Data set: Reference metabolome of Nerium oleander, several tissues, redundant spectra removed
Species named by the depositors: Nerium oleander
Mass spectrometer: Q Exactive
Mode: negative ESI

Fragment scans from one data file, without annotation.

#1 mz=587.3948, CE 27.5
strong (>30%): 587.3953
weak (<5%): 59.0138 61.9883 92.1072 93.0347 115.9205 191.0559 460.9409 525.2626 532.2186

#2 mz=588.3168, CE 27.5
strong (>30%): 61.9883 82.9541 503.3377 588.3155
medium (5-30%): 457.3314
weak (<5%): 71.0502 84.0091 84.9515 191.0565 503.4117

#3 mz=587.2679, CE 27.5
strong (>30%): 115.9206 587.2684
medium (5-30%): 99.9255 100.9335
weak (<5%): 78.9589 96.9696 116.9283

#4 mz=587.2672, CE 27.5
strong (>30%): 115.9205 587.2679
medium (5-30%): 78.9590 96.9695 99.9253 100.9335 116.9284

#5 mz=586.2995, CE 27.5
strong (>30%): 61.9882 84.0089 586.3012
medium (5-30%): 82.9543 92.1000 483.3122 501.3214
weak (<5%): 65.0837 96.9597 256.2765

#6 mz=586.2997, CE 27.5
strong (>30%): 61.9883 586.3003
medium (5-30%): 84.0090 191.0558 409.3120 556.2880
weak (<5%): 92.1080 93.0348 99.9256 501.3221

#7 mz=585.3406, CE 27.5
strong (>30%): 503.3378 585.3411
medium (5-30%): 80.9169 409.3116 421.3130 441.3386 457.3341 485.3275
weak (<5%): 59.0138 473.3270

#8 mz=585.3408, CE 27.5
strong (>30%): 503.3378
medium (5-30%): 80.9169 457.3306 481.3306 493.2939 525.3193 585.3403
weak (<5%): 71.0503 479.3145 495.3083

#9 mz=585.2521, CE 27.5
strong (>30%): 115.9206 585.2527
medium (5-30%): 99.9257 100.9335
weak (<5%): 78.9590 96.9693 116.9284

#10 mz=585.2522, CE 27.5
strong (>30%): 99.9257 115.9206 116.9284 585.2524
medium (5-30%): 78.9588 96.9694 100.9334 489.1927
weak (<5%): 96.9597 567.2424

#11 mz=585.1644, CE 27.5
strong (>30%): 96.9599 247.0643
weak (<5%): 191.0559

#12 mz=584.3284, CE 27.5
strong (>30%): 61.9882

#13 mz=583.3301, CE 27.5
strong (>30%): 487.3428
medium (5-30%): 423.3279 469.3295 489.3491
weak (<5%): 58.0060 377.2845 393.3160 441.3397 488.3459

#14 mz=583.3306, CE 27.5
strong (>30%): 487.3429
medium (5-30%): 92.1021 94.9811 191.0565 583.3247
weak (<5%): 111.9011 141.1359 202.2601 488.3452 489.3476

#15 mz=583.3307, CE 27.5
strong (>30%): 487.3427
medium (5-30%): 488.3444
weak (<5%): 92.1019 94.9807 96.9695 489.3493

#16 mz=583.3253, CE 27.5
strong (>30%): 483.3129 501.3225 583.3264
medium (5-30%): 59.0139 61.9884 96.9602 135.0448 191.0558 423.2126
weak (<5%): 93.0342

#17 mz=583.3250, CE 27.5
strong (>30%): 501.3216 583.3255
medium (5-30%): 61.9883 80.9168 391.3014 483.3120
weak (<5%): 71.0502 379.2998 409.3105 441.3014

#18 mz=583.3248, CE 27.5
strong (>30%): 409.3116 501.3220 583.3252
medium (5-30%): 61.9883 363.2701 379.3013 391.3006 427.3218 453.3012 471.3102

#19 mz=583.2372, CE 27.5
strong (>30%): 99.9257 115.9206 116.9284 583.2368
medium (5-30%): 78.9188 100.9335 487.1813
weak (<5%): 78.9588 96.9697 485.3172

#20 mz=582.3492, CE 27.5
strong (>30%): 61.9882

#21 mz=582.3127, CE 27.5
strong (>30%): 61.9882
weak (<5%): 522.3369

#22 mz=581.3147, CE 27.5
strong (>30%): 485.3271
medium (5-30%): 467.3174 486.3310 487.3344
weak (<5%): 71.0501

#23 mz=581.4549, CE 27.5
strong (>30%): 279.2328 581.4548

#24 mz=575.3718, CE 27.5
strong (>30%): 67.1055 89.5819 97.1950 159.7602 173.7715 181.2447 207.3854 223.4959 422.0717 565.6949

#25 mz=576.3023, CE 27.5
strong (>30%): 61.9882

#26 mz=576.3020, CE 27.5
strong (>30%): 61.9883

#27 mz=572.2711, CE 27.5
strong (>30%): 61.9883

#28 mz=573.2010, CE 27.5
strong (>30%): 116.9283
medium (5-30%): 99.9256

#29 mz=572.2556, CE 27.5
strong (>30%): 61.9882
weak (<5%): 87.0451 191.0560

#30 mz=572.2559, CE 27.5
strong (>30%): 61.9882
weak (<5%): 87.0450 191.0558

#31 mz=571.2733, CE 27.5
strong (>30%): 99.9257 115.9206 571.2734
medium (5-30%): 82.9542 100.9336
weak (<5%): 78.9591 116.9284 191.0557 287.2234 553.2635

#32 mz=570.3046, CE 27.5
strong (>30%): 61.9883 570.3047
medium (5-30%): 84.0092 467.3165 485.3263

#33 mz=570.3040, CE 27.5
strong (>30%): 61.9882 570.3045
medium (5-30%): 84.0091 191.0556 243.0657
weak (<5%): 83.0500 467.3145 485.3261

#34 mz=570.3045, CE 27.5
strong (>30%): 61.9882 570.3051
medium (5-30%): 84.0090 191.0562 467.3177 485.3276
weak (<5%): 80.9652 93.0339

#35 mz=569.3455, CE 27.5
strong (>30%): 487.3428 569.3458
medium (5-30%): 80.9167

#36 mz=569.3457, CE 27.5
strong (>30%): 487.3424 569.3460
medium (5-30%): 61.9882 80.9169
weak (<5%): 119.0502 145.0295 155.8716 191.0557 488.3442 533.3030

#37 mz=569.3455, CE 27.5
strong (>30%): 487.3430 569.3463
medium (5-30%): 58.0058 393.3182 423.3268 441.3394 467.3163 469.3318
weak (<5%): 377.2849 425.3415

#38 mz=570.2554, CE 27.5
strong (>30%): 61.9882

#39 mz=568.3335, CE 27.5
strong (>30%): 61.9883
weak (<5%): 87.0451

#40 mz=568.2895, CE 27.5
strong (>30%): 61.9882 568.2879
weak (<5%): 191.0558 465.3036 505.3439

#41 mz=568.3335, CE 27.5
strong (>30%): 61.9882
weak (<5%): 59.0138 508.3556

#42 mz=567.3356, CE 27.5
strong (>30%): 471.3481
medium (5-30%): 78.9591 191.0560 472.3511
weak (<5%): 61.9884 93.0346 473.3557

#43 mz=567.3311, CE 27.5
strong (>30%): 61.9882 485.3262 567.3304
medium (5-30%): 467.3163 504.3393
weak (<5%): 59.0138 71.0501 92.1009 473.3285

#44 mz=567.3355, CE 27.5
strong (>30%): 471.3480
medium (5-30%): 472.3504 473.3544
weak (<5%): 61.9883 191.0558

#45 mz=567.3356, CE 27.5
strong (>30%): 471.3481
medium (5-30%): 78.9591 191.0560 472.3511
weak (<5%): 61.9884 93.0346 473.3557

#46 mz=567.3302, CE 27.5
strong (>30%): 485.3272 567.3303
medium (5-30%): 61.9882 92.1087 473.3267
weak (<5%): 80.9171 92.9276 139.8967 522.5731 537.3188

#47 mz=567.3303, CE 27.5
strong (>30%): 455.3178 471.3477 485.3267 567.3295
medium (5-30%): 61.9882 78.9589 191.0561
weak (<5%): 94.9892 403.8300 549.2339

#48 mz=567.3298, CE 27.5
strong (>30%): 467.3166 485.3273 567.3306
medium (5-30%): 423.3278 425.3091
weak (<5%): 71.0502 377.2862 393.3160 437.3057 441.3387

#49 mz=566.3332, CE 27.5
strong (>30%): 61.9883
medium (5-30%): 503.3376

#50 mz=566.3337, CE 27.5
strong (>30%): 61.9883

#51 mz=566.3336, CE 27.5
strong (>30%): 61.9882
weak (<5%): 59.0137

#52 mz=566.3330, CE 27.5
strong (>30%): 61.9883
weak (<5%): 503.3382

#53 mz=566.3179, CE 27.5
strong (>30%): 61.9882
medium (5-30%): 59.0138
weak (<5%): 507.3521

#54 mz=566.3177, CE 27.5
strong (>30%): 61.9882

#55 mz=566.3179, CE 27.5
strong (>30%): 61.9882
weak (<5%): 59.0136

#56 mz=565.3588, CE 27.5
strong (>30%): 59.0138 163.0609
medium (5-30%): 61.9886 125.1172 181.8017 413.4535 451.3092 547.7966

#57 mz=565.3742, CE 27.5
strong (>30%): 471.3479
medium (5-30%): 279.2333 280.2363 505.3105
weak (<5%): 78.9590 453.3389 472.3505

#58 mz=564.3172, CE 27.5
strong (>30%): 61.9883

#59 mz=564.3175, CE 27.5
strong (>30%): 61.9882

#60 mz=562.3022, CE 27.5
strong (>30%): 61.9882

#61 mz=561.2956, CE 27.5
strong (>30%): 503.3380 561.2958
medium (5-30%): 191.0558 277.2168 413.3411 457.3331
weak (<5%): 59.0136 71.0502 92.1009 504.3419

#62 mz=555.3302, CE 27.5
strong (>30%): 61.9883 80.9163 80.9651 92.1078 188.9635 202.8094 263.2704 472.3540 538.1024

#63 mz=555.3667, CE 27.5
strong (>30%): 473.3644 555.3688
medium (5-30%): 59.0138 61.9883 413.3426
weak (<5%): 71.0502 191.0555 409.3430 411.3268 487.3415

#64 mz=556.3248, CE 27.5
strong (>30%): 61.9882 279.2327 556.3252
medium (5-30%): 78.9588 84.0089 471.3471 504.3099
weak (<5%): 224.0693 280.2360

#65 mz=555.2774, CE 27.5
strong (>30%): 99.9257 115.9205 555.2788
medium (5-30%): 100.9335 457.3583
weak (<5%): 67.0397 122.9692 455.3522 456.3538 548.1207

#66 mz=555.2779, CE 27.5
strong (>30%): 99.9257 115.9206 555.2783
medium (5-30%): 100.9333 277.2168
weak (<5%): 92.1087 116.9285

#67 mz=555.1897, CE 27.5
strong (>30%): 116.9284
medium (5-30%): 99.9257

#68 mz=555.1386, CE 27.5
strong (>30%): 96.9599
medium (5-30%): 78.9590
weak (<5%): 82.9540

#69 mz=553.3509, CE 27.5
strong (>30%): 453.3378 471.3475 553.3512
medium (5-30%): 61.9882 97.0657 391.2999 405.3166 407.3313 451.3222
weak (<5%): 59.0139

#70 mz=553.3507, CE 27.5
strong (>30%): 471.3477 553.3507
weak (<5%): 61.9883 472.3497

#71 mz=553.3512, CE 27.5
strong (>30%): 471.3478 553.3509
medium (5-30%): 457.3311
weak (<5%): 115.9207 472.3492

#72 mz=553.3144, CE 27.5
strong (>30%): 485.3273 553.3114
medium (5-30%): 61.9883 92.1015 453.3367 467.3157 471.3481
weak (<5%): 191.0552 437.3071 441.3420

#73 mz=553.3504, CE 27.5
strong (>30%): 471.3479 553.3513
medium (5-30%): 279.2328 453.3359 472.3520 504.3103
weak (<5%): 78.9588 116.9281

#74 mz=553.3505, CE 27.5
strong (>30%): 471.3480 553.3510
weak (<5%): 472.3509

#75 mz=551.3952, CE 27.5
strong (>30%): 59.0138
medium (5-30%): 61.9883

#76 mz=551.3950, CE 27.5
strong (>30%): 59.0138
medium (5-30%): 61.9883 191.0561
weak (<5%): 93.0345 505.3406 515.3021

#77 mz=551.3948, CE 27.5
strong (>30%): 59.0137
medium (5-30%): 61.9882

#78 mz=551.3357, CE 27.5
strong (>30%): 423.3268 469.3321 551.3353
medium (5-30%): 61.9883 425.3411
weak (<5%): 59.0139 191.0563 393.2806 409.3101 424.3295

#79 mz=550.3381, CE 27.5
strong (>30%): 61.9883

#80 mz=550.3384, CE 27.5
strong (>30%): 61.9883
medium (5-30%): 488.3483
weak (<5%): 59.0138

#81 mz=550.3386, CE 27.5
strong (>30%): 61.9882

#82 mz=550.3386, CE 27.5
strong (>30%): 61.9882

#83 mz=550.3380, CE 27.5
strong (>30%): 61.9882
weak (<5%): 59.0137

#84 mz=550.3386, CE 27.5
strong (>30%): 61.9882

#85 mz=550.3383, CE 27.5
strong (>30%): 61.9883

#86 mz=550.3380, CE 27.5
strong (>30%): 61.9882

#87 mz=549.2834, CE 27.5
strong (>30%): 61.9883 488.3459 489.3481
medium (5-30%): 59.0138 191.0561 192.0585 226.2212 277.2166 529.7545 530.7591

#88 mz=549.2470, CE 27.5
strong (>30%): 59.0138 503.3380
medium (5-30%): 61.9883 441.3401 489.3184 549.2466
weak (<5%): 300.0281 421.3091 485.3282 513.2762

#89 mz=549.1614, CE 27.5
strong (>30%): 59.0137
medium (5-30%): 115.9206 261.9573 390.0043
weak (<5%): 96.9600 99.9256 116.9283 217.9669 297.0399 312.0636

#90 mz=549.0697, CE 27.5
strong (>30%): 96.9599
weak (<5%): 79.9573 189.0193 217.0140 341.0665 451.1034

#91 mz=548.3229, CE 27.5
strong (>30%): 61.9882
medium (5-30%): 59.0138
weak (<5%): 486.3327

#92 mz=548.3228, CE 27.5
strong (>30%): 61.9883 488.3462
medium (5-30%): 59.0137 487.3441

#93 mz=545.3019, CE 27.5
strong (>30%): 487.3430 545.3015
medium (5-30%): 59.0137 485.3275 488.3466
weak (<5%): 61.9882 191.0550 506.6539

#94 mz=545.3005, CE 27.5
strong (>30%): 545.3014
medium (5-30%): 59.0137 191.0557 485.3267
weak (<5%): 61.9883 214.0988 242.0245 246.9790 488.3481 542.9026

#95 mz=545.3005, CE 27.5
strong (>30%): 545.3014
medium (5-30%): 59.0137 191.0557 485.3267
weak (<5%): 61.9883 214.0988 242.0245 246.9790 488.3481 542.9026

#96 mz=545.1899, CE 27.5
strong (>30%): 96.9599
weak (<5%): 78.9589 191.0558

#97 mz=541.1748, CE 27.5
strong (>30%): 120.9963

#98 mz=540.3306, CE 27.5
strong (>30%): 61.9883 455.3569 540.3301
medium (5-30%): 84.0091 456.3561
weak (<5%): 217.2102

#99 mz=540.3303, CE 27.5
strong (>30%): 61.9883 540.3295
medium (5-30%): 455.3539

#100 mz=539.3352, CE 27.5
strong (>30%): 471.3488 539.3362
medium (5-30%): 61.9884 191.0552 453.3367
weak (<5%): 59.0137 241.2990 298.7717
